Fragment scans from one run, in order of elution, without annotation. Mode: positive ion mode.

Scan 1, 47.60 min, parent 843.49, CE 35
# peak_mz	Int.
439.19	0.04
453.24	0.06
533.33	1.00
534.50	0.03
535.35	0.10
549.25	0.06
551.28	0.85
681.49	0.04
731.34	0.04
745.45	0.09

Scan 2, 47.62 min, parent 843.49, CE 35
# peak_mz	Int.
439.27	0.04
453.24	0.06
533.33	1.00
534.38	0.03
535.35	0.10
549.35	0.06
551.30	0.96
681.38	0.04
731.38	0.04
745.39	0.10

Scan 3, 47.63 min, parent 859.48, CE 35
# peak_mz	Int.
533.31	0.05
549.34	0.14
551.31	0.15
567.32	0.03
731.41	0.58
761.41	0.06
773.42	1.00
841.44	0.46

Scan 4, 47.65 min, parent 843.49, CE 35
# peak_mz	Int.
439.25	0.04
453.35	0.08
533.34	0.94
535.34	0.10
549.30	0.07
551.26	1.00
681.46	0.03
731.41	0.04
745.46	0.09

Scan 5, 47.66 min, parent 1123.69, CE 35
# peak_mz	Int.
994.63	0.07
1037.71	0.04
1065.64	1.00
1066.62	0.03
1095.64	0.03
1105.66	0.25

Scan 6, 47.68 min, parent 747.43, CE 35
# peak_mz	Int.
469.25	0.26
519.31	1.00

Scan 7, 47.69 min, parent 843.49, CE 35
# peak_mz	Int.
439.24	0.04
453.27	0.07
533.33	0.91
535.30	0.09
549.32	0.06
551.31	1.00
681.45	0.03
731.40	0.05
745.41	0.09

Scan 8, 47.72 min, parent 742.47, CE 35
# peak_mz	Int.
285.43	0.03
335.37	0.04
527.38	0.28
545.39	1.00
562.82	0.04
671.42	0.03
689.39	0.28
693.38	0.06
706.41	0.04
707.17	0.18

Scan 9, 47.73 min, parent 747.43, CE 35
# peak_mz	Int.
469.25	0.26
519.30	1.00

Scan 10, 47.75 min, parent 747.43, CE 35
# peak_mz	Int.
469.26	0.28
519.32	1.00

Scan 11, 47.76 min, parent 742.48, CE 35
# peak_mz	Int.
335.29	0.07
527.37	0.30
545.31	1.00
563.29	0.04
653.45	0.05
671.45	0.09
689.30	0.31
693.40	0.07
706.99	0.20

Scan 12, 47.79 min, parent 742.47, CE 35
# peak_mz	Int.
527.42	0.24
545.37	1.00
563.29	0.05
671.40	0.04
689.34	0.30
693.31	0.03
706.56	0.05
707.20	0.17

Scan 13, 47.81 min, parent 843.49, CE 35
# peak_mz	Int.
439.29	0.04
453.36	0.11
533.33	0.85
534.60	0.03
535.34	0.13
549.30	0.08
551.31	1.00
731.44	0.04
745.43	0.12

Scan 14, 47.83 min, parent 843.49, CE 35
# peak_mz	Int.
439.24	0.04
453.36	0.10
533.30	0.82
535.32	0.22
549.28	0.10
551.31	1.00
681.45	0.04
731.41	0.04
745.40	0.13

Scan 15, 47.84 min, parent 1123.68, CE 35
# peak_mz	Int.
994.57	0.08
1037.65	0.04
1065.61	1.00
1066.71	0.03
1095.62	0.04
1105.63	0.24

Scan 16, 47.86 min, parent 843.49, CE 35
# peak_mz	Int.
439.37	0.03
453.25	0.10
533.32	0.66
535.30	0.56
549.32	0.26
551.31	1.00
681.47	0.04
731.36	0.03
745.40	0.11
773.40	0.04

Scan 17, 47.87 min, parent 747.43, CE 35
# peak_mz	Int.
469.27	0.92
519.34	1.00

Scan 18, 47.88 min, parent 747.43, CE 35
# peak_mz	Int.
469.25	1.00
519.32	0.86

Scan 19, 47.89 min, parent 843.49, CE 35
# peak_mz	Int.
439.23	0.04
453.25	0.09
465.23	0.05
533.33	0.51
535.32	1.00
549.31	0.65
551.26	0.82
681.53	0.04
745.43	0.10
773.45	0.08

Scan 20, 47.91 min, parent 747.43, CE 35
# peak_mz	Int.
469.25	1.00
519.33	0.73

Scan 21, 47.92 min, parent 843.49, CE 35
# peak_mz	Int.
453.24	0.06
465.32	0.05
533.30	0.31
535.33	1.00
549.32	0.72
551.26	0.53
681.50	0.05
705.45	0.05
731.37	0.03
745.52	0.07
773.42	0.09

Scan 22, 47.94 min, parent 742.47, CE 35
# peak_mz	Int.
285.32	0.04
335.29	0.06
435.39	0.04
509.33	0.06
527.37	0.33
545.32	1.00
563.18	0.05
671.23	0.06
689.36	0.22
693.07	0.06
706.76	0.07
707.38	0.06

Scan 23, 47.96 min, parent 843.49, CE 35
# peak_mz	Int.
465.27	0.07
533.30	0.22
535.33	1.00
549.30	0.88
551.26	0.32
681.41	0.04
705.35	0.05
745.41	0.06
773.48	0.11

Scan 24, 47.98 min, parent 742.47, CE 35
# peak_mz	Int.
285.16	0.03
527.45	0.27
545.32	1.00
563.36	0.04
607.37	0.03
671.42	0.05
689.30	0.25
706.99	0.17

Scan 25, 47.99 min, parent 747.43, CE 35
# peak_mz	Int.
469.22	1.00
519.31	0.68

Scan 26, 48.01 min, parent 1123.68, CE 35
# peak_mz	Int.
994.57	0.07
1037.62	0.04
1065.65	1.00
1095.64	0.04
1105.65	0.25

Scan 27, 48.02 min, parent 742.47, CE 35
# peak_mz	Int.
285.28	0.03
435.41	0.04
509.45	0.03
527.39	0.28
545.36	1.00
563.39	0.05
607.23	0.04
671.30	0.07
689.26	0.24
692.96	0.06
693.57	0.04
707.03	0.13

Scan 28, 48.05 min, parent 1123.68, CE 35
# peak_mz	Int.
994.59	0.07
1037.61	0.04
1065.60	1.00
1066.71	0.04
1095.65	0.04
1105.63	0.24

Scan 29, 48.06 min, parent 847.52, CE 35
# peak_mz	Int.
351.28	0.09
519.33	1.00
569.34	0.56
777.56	0.04

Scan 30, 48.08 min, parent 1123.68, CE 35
# peak_mz	Int.
994.59	0.07
1037.62	0.04
1065.61	1.00
1066.70	0.04
1095.78	0.04
1105.65	0.25

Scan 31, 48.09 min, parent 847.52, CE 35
# peak_mz	Int.
351.23	0.09
519.33	1.00
569.35	0.55
685.55	0.03
777.41	0.06

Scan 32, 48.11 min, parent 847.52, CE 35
# peak_mz	Int.
351.33	0.07
519.31	1.00
569.33	0.61
685.42	0.03
691.43	0.04
777.48	0.05

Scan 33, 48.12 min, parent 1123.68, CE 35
# peak_mz	Int.
994.62	0.08
1037.62	0.04
1065.63	1.00
1066.59	0.03
1095.67	0.04
1105.66	0.24

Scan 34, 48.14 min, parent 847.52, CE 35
# peak_mz	Int.
351.21	0.10
519.31	1.00
569.31	0.66
685.47	0.04
777.41	0.05

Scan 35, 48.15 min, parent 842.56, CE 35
# peak_mz	Int.
533.33	1.00
534.30	0.35
535.34	0.18
549.30	0.88
550.28	0.24
551.27	0.05
679.43	0.03

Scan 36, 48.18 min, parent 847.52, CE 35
# peak_mz	Int.
351.23	0.09
519.32	1.00
569.32	0.85
685.47	0.03
777.56	0.06

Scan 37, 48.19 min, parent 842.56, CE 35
# peak_mz	Int.
533.34	0.87
534.34	0.33
535.33	0.41
549.32	1.00
550.28	0.29
551.28	0.06

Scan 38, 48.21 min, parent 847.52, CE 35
# peak_mz	Int.
351.27	0.09
499.27	0.03
519.31	0.94
569.30	1.00
685.49	0.04
777.45	0.06

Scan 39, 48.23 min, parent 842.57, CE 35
# peak_mz	Int.
465.29	0.03
533.33	0.56
534.32	0.22
535.33	0.57
549.28	1.00
550.27	0.21
551.31	0.03
773.44	0.06

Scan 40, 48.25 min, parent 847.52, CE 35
# peak_mz	Int.
351.25	0.07
499.24	0.03
519.33	0.78
569.34	1.00
685.50	0.04
749.47	0.04
777.41	0.06

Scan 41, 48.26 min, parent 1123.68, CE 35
# peak_mz	Int.
994.60	0.08
1037.65	0.03
1065.63	1.00
1066.59	0.03
1095.66	0.03
1105.64	0.25

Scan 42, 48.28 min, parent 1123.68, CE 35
# peak_mz	Int.
994.63	0.07
1037.60	0.04
1065.64	1.00
1066.70	0.04
1095.65	0.04
1105.66	0.24

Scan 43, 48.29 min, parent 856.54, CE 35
# peak_mz	Int.
269.24	0.06
275.26	0.07
349.31	0.06
435.45	0.09
475.41	0.06
513.48	0.15
527.42	0.34
531.42	0.06
533.40	0.08
543.28	0.11
549.36	1.00
601.31	0.06
607.36	0.32
609.46	0.12
625.49	0.14
657.34	0.06
658.36	0.07
759.35	0.06
771.45	0.05
820.41	0.06
829.55	0.07
839.62	0.31

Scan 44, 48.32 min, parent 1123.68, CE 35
# peak_mz	Int.
994.56	0.08
1037.66	0.04
1065.64	1.00
1095.65	0.03
1105.65	0.26

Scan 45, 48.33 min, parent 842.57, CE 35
# peak_mz	Int.
331.30	0.03
465.33	0.04
533.33	0.62
534.36	0.25
535.31	0.67
549.26	1.00
550.29	0.15
551.40	0.03
773.41	0.07

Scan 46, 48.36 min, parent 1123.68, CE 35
# peak_mz	Int.
994.59	0.07
1037.64	0.04
1065.62	1.00
1066.58	0.03
1095.63	0.03
1105.64	0.23

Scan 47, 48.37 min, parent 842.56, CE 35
# peak_mz	Int.
465.38	0.05
533.34	0.87
534.32	0.58
535.35	0.58
549.30	1.00
550.30	0.32
551.24	0.04
680.47	0.03
705.47	0.03
773.42	0.05

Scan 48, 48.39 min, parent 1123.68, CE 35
# peak_mz	Int.
994.57	0.07
1037.64	0.04
1065.63	1.00
1095.67	0.03
1105.66	0.25

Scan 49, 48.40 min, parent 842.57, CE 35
# peak_mz	Int.
533.31	1.00
534.29	0.40
535.30	0.07
549.34	0.62
550.30	0.21

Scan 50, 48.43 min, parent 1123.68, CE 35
# peak_mz	Int.
994.58	0.07
1037.64	0.04
1065.62	1.00
1095.63	0.03
1105.67	0.24

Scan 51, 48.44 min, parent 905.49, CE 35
# peak_mz	Int.
465.25	0.10
519.27	0.08
627.32	1.00
681.34	0.98
743.44	0.18

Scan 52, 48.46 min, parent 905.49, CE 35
# peak_mz	Int.
405.20	0.03
465.26	0.11
519.33	0.07
627.32	1.00
681.37	0.82
743.41	0.17

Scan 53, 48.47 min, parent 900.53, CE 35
# peak_mz	Int.
413.48	0.09
425.37	0.17
467.38	0.19
469.54	0.12
539.94	0.24
540.55	0.14
608.72	0.09
617.31	0.16
632.31	0.21
643.58	0.16
644.39	0.20
659.68	0.23
680.42	0.13
693.33	0.20
725.37	0.11
768.48	0.10
786.52	0.31
812.18	0.16
816.51	0.23
841.55	0.47
842.50	1.00
882.35	0.38

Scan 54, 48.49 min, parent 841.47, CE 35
# peak_mz	Int.
533.32	1.00
549.27	0.96
679.41	0.04

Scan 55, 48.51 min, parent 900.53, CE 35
# peak_mz	Int.
371.15	0.12
389.43	0.17
426.26	0.19
461.92	0.12
539.48	0.18
540.33	0.27
541.40	0.32
617.24	0.28
626.40	0.22
643.27	0.17
645.39	0.24
659.38	0.63
702.16	0.12
735.60	0.20
780.40	0.23
787.78	0.12
841.47	0.18
842.54	1.00
863.07	0.21
864.20	0.22
864.81	0.12
882.35	0.13

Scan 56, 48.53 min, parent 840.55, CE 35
# peak_mz	Int.
533.32	0.79
549.29	1.00

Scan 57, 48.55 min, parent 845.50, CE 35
# peak_mz	Int.
535.32	0.15
551.36	0.12
707.37	0.03
747.46	0.10
759.43	1.00
775.40	0.03
827.48	0.30

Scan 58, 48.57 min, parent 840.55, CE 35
# peak_mz	Int.
533.29	0.77
549.27	1.00
679.52	0.03

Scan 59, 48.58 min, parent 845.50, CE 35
# peak_mz	Int.
535.30	0.14
551.29	0.13
707.50	0.03
747.42	0.12
759.40	1.00
775.41	0.04
827.46	0.30

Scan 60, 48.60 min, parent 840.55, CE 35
# peak_mz	Int.
533.28	0.65
549.30	1.00
679.52	0.03

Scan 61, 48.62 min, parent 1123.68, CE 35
# peak_mz	Int.
994.56	0.08
1037.65	0.04
1065.62	1.00
1066.67	0.03
1095.66	0.03
1105.63	0.25

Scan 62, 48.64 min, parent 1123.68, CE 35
# peak_mz	Int.
994.59	0.08
1037.68	0.04
1065.59	1.00
1095.65	0.04
1105.64	0.25

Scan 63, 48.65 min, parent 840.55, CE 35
# peak_mz	Int.
533.32	0.68
549.29	1.00
679.43	0.04

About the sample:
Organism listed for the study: Eucommia ulmoides
MS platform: LTQ-FT (Thermo Fisher Scientific)
Sample: tissue: leaf; organism: Eucommia ulmoides; isolate: KDRI2022_SE33_EU0001
Data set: Eucommia ulmoides leaf metabolite analysis
